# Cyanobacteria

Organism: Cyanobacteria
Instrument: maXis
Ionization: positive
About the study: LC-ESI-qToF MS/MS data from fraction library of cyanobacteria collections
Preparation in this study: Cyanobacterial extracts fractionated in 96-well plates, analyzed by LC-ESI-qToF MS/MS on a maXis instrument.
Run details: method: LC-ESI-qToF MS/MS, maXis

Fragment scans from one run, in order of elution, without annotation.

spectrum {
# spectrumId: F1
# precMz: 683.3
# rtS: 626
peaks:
141.1[8%]
159.0[17%]
221.7[9%]
227.0[30%]
230.9[7%]
242.9[8%]
267.2[7%]
269.2[7%]
311.9[7%]
376.9[7%]
401.0[7%]
492.5[7%]
534.9[8%]
551.3[8%]
613.3[12%]
680.4[7%]
681.4[11%]
683.4[100%]
}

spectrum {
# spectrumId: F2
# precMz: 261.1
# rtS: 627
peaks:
127.9[6%]
160.1[6%]
168.9[5%]
179.0[6%]
206.2[7%]
219.1[7%]
259.1[5%]
259.1[13%]
261.1[100%]
}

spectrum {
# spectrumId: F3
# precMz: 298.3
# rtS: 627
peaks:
97.2[11%]
184.9[16%]
197.1[8%]
199.0[9%]
203.0[6%]
230.1[8%]
234.9[8%]
250.9[9%]
252.9[6%]
259.1[10%]
271.4[7%]
296.3[7%]
298.3[100%]
298.4[9%]
}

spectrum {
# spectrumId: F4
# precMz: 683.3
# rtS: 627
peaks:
149.1[7%]
159.0[8%]
227.0[7%]
239.1[8%]
266.0[8%]
430.9[18%]
465.1[8%]
481.9[8%]
485.2[7%]
613.3[7%]
614.3[8%]
616.3[7%]
646.6[7%]
662.5[8%]
669.5[7%]
679.5[8%]
680.5[7%]
683.4[100%]
}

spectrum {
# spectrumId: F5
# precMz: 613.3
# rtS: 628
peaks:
176.2[11%]
227.0[16%]
252.9[12%]
270.0[11%]
271.0[10%]
305.0[10%]
312.9[11%]
546.3[13%]
569.7[9%]
575.3[11%]
578.4[11%]
603.9[11%]
610.4[10%]
611.3[14%]
611.4[23%]
612.9[10%]
613.3[100%]
613.4[10%]
}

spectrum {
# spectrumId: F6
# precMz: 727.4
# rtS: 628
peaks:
159.0[9%]
163.1[9%]
184.9[10%]
227.0[23%]
260.9[10%]
266.0[9%]
320.9[14%]
342.8[10%]
346.8[10%]
457.3[9%]
522.6[9%]
537.9[10%]
657.4[17%]
658.4[9%]
685.4[14%]
724.6[9%]
725.4[10%]
727.5[100%]
}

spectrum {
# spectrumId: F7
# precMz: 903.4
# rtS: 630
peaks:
227.0[18%]
362.9[5%]
430.9[8%]
473.2[8%]
515.2[12%]
521.3[5%]
547.3[7%]
566.9[6%]
575.3[23%]
576.3[9%]
594.2[5%]
634.9[12%]
661.3[26%]
662.3[16%]
702.9[8%]
870.6[5%]
901.6[5%]
903.6[100%]
}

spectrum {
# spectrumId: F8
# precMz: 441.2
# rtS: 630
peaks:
183.0[6%]
240.9[7%]
261.0[6%]
268.4[8%]
302.3[6%]
360.2[8%]
362.4[6%]
369.2[6%]
376.2[7%]
401.0[7%]
403.3[6%]
438.2[21%]
438.3[7%]
438.6[7%]
439.2[11%]
439.2[8%]
439.2[15%]
441.3[100%]
}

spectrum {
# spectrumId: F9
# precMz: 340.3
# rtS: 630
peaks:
129.7[7%]
133.1[6%]
190.9[8%]
214.0[5%]
273.1[7%]
322.2[6%]
332.3[5%]
338.3[6%]
338.4[6%]
340.2[23%]
340.3[7%]
340.4[100%]
340.7[7%]
}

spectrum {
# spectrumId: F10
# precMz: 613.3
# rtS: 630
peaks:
215.1[10%]
227.0[9%]
253.9[9%]
256.2[8%]
297.0[10%]
311.9[11%]
320.9[10%]
323.1[9%]
343.0[9%]
359.1[9%]
386.2[10%]
513.3[9%]
513.9[8%]
610.0[9%]
611.4[20%]
611.4[46%]
612.9[11%]
613.3[100%]
}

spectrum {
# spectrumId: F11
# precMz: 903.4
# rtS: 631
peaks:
159.0[12%]
226.9[35%]
362.9[9%]
430.9[13%]
459.2[10%]
473.2[18%]
498.9[9%]
515.2[31%]
516.2[17%]
520.2[8%]
575.3[33%]
576.3[15%]
634.9[19%]
660.3[15%]
661.3[77%]
662.3[27%]
827.5[8%]
903.6[100%]
}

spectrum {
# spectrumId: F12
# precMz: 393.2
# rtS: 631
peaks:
180.8[7%]
226.9[6%]
257.1[7%]
309.0[6%]
357.3[7%]
378.3[6%]
391.2[7%]
391.3[6%]
393.2[100%]
393.3[7%]
393.3[6%]
}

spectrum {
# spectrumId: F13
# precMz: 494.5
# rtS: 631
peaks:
159.0[21%]
210.1[11%]
227.0[30%]
227.0[10%]
243.1[11%]
261.1[11%]
326.9[12%]
427.3[9%]
437.3[12%]
463.3[10%]
467.3[10%]
484.0[10%]
491.3[13%]
491.3[18%]
492.3[10%]
492.4[12%]
492.6[11%]
494.6[100%]
}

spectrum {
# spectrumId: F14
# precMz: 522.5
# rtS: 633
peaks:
159.0[11%]
213.2[11%]
227.2[13%]
252.9[19%]
299.3[12%]
331.2[12%]
388.9[23%]
441.3[25%]
442.3[15%]
451.7[12%]
455.3[12%]
481.5[13%]
485.7[15%]
519.3[15%]
520.5[12%]
520.6[32%]
522.6[100%]
522.8[12%]
}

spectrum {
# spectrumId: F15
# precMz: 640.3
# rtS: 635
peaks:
134.1[18%]
159.0[17%]
165.0[19%]
200.6[19%]
227.0[36%]
233.0[27%]
240.9[18%]
283.3[44%]
287.1[18%]
383.3[23%]
419.2[20%]
432.9[18%]
441.3[25%]
472.2[20%]
637.3[19%]
637.4[21%]
640.4[100%]
640.6[27%]
}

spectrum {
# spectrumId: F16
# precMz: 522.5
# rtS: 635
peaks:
105.0[21%]
141.0[20%]
184.9[23%]
186.1[19%]
268.3[24%]
282.3[19%]
306.9[19%]
388.8[24%]
405.2[23%]
421.2[20%]
441.3[26%]
442.3[25%]
470.2[22%]
480.3[21%]
485.3[22%]
507.4[22%]
520.6[51%]
522.6[100%]
}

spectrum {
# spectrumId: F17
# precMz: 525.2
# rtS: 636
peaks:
95.0[8%]
129.0[8%]
184.9[19%]
210.1[11%]
252.9[10%]
267.0[9%]
294.9[9%]
320.1[10%]
496.8[9%]
522.6[22%]
522.8[8%]
523.2[10%]
523.6[13%]
523.6[30%]
524.9[15%]
525.2[10%]
525.3[100%]
525.4[17%]
}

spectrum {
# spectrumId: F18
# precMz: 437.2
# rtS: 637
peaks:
165.0[7%]
184.9[8%]
189.0[9%]
195.1[6%]
207.1[8%]
233.0[7%]
271.1[6%]
286.3[8%]
315.1[6%]
315.2[6%]
349.2[6%]
367.1[6%]
434.2[6%]
434.2[5%]
435.2[9%]
435.3[6%]
435.4[6%]
437.2[100%]
}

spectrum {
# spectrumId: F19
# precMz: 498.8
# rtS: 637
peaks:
59.6[7%]
91.0[7%]
159.0[35%]
227.0[100%]
270.9[7%]
317.1[9%]
319.1[8%]
332.3[8%]
362.9[22%]
363.9[7%]
376.2[7%]
386.9[7%]
442.3[9%]
458.1[8%]
463.3[7%]
492.6[8%]
495.6[25%]
497.3[13%]
}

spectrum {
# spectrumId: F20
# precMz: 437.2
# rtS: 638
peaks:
109.1[6%]
165.0[6%]
184.9[14%]
185.9[6%]
196.6[5%]
252.9[10%]
282.9[6%]
283.7[9%]
301.0[5%]
313.6[6%]
320.9[17%]
321.9[6%]
352.2[6%]
388.9[8%]
406.6[7%]
407.3[5%]
435.2[7%]
437.2[100%]
}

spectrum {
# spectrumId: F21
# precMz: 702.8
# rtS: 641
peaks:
75.8[9%]
159.0[21%]
227.0[38%]
228.0[11%]
229.0[10%]
294.9[11%]
362.9[15%]
419.3[8%]
430.9[100%]
431.9[14%]
432.9[8%]
465.3[7%]
492.9[8%]
498.9[36%]
499.9[8%]
566.9[10%]
698.5[10%]
700.4[14%]
}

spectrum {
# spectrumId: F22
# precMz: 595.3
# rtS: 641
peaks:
152.4[8%]
162.7[8%]
173.1[10%]
184.9[10%]
227.0[14%]
252.9[9%]
284.3[11%]
306.9[10%]
320.9[8%]
321.9[8%]
362.9[8%]
525.3[21%]
526.3[15%]
547.3[8%]
562.4[9%]
592.4[13%]
595.4[100%]
595.7[11%]
}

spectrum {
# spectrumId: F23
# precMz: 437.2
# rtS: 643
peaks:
147.0[8%]
171.0[7%]
184.9[10%]
185.9[6%]
194.0[6%]
214.3[6%]
227.0[10%]
268.6[7%]
317.8[10%]
349.8[6%]
362.3[6%]
388.9[7%]
389.9[9%]
434.3[13%]
434.4[7%]
435.2[6%]
435.3[6%]
437.2[100%]
}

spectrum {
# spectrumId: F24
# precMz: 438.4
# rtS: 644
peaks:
165.0[5%]
176.7[4%]
186.9[4%]
189.0[5%]
190.8[4%]
232.1[6%]
236.6[4%]
242.3[4%]
250.9[4%]
253.9[4%]
264.8[4%]
266.2[6%]
287.2[6%]
305.9[5%]
328.9[4%]
436.7[4%]
438.2[31%]
438.5[100%]
}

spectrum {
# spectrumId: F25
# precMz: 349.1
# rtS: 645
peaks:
133.1[6%]
177.0[5%]
291.7[5%]
345.2[6%]
347.1[7%]
347.1[5%]
347.2[10%]
349.1[5%]
349.2[100%]
349.3[5%]
}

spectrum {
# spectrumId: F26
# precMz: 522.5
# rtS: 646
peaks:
112.0[16%]
184.9[40%]
203.2[14%]
270.3[16%]
311.3[13%]
320.9[20%]
341.2[13%]
355.1[16%]
388.8[21%]
441.3[18%]
442.3[12%]
444.8[15%]
477.2[18%]
484.3[13%]
489.3[15%]
503.3[13%]
520.6[17%]
522.6[100%]
}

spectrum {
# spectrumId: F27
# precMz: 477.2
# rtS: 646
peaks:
141.0[47%]
177.1[45%]
184.9[44%]
209.0[45%]
270.3[53%]
326.8[48%]
339.2[48%]
340.1[51%]
343.2[48%]
349.1[49%]
353.2[46%]
417.2[46%]
461.3[51%]
474.4[44%]
475.3[51%]
477.2[100%]
477.2[74%]
477.3[80%]
}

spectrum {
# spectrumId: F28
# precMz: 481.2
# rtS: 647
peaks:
185.5[4%]
202.0[5%]
206.4[5%]
226.9[5%]
266.1[4%]
283.2[4%]
288.8[4%]
313.1[5%]
316.8[4%]
329.2[5%]
437.3[7%]
437.8[4%]
441.3[100%]
442.3[23%]
443.3[7%]
478.3[5%]
481.3[91%]
481.6[7%]
}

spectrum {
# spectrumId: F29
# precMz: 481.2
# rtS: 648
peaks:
144.1[5%]
171.0[6%]
201.1[6%]
206.1[5%]
209.0[5%]
232.1[6%]
277.9[6%]
316.9[5%]
361.3[7%]
414.3[5%]
437.4[5%]
441.3[75%]
442.3[33%]
443.3[7%]
479.1[6%]
479.2[5%]
481.3[100%]
481.6[18%]
}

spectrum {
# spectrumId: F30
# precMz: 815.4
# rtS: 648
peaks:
159.0[30%]
198.0[7%]
227.0[23%]
257.1[8%]
282.0[7%]
337.1[7%]
399.3[9%]
430.9[12%]
455.3[7%]
493.7[8%]
682.2[7%]
730.9[8%]
772.5[9%]
811.7[8%]
812.1[12%]
812.6[8%]
812.7[7%]
815.5[100%]
}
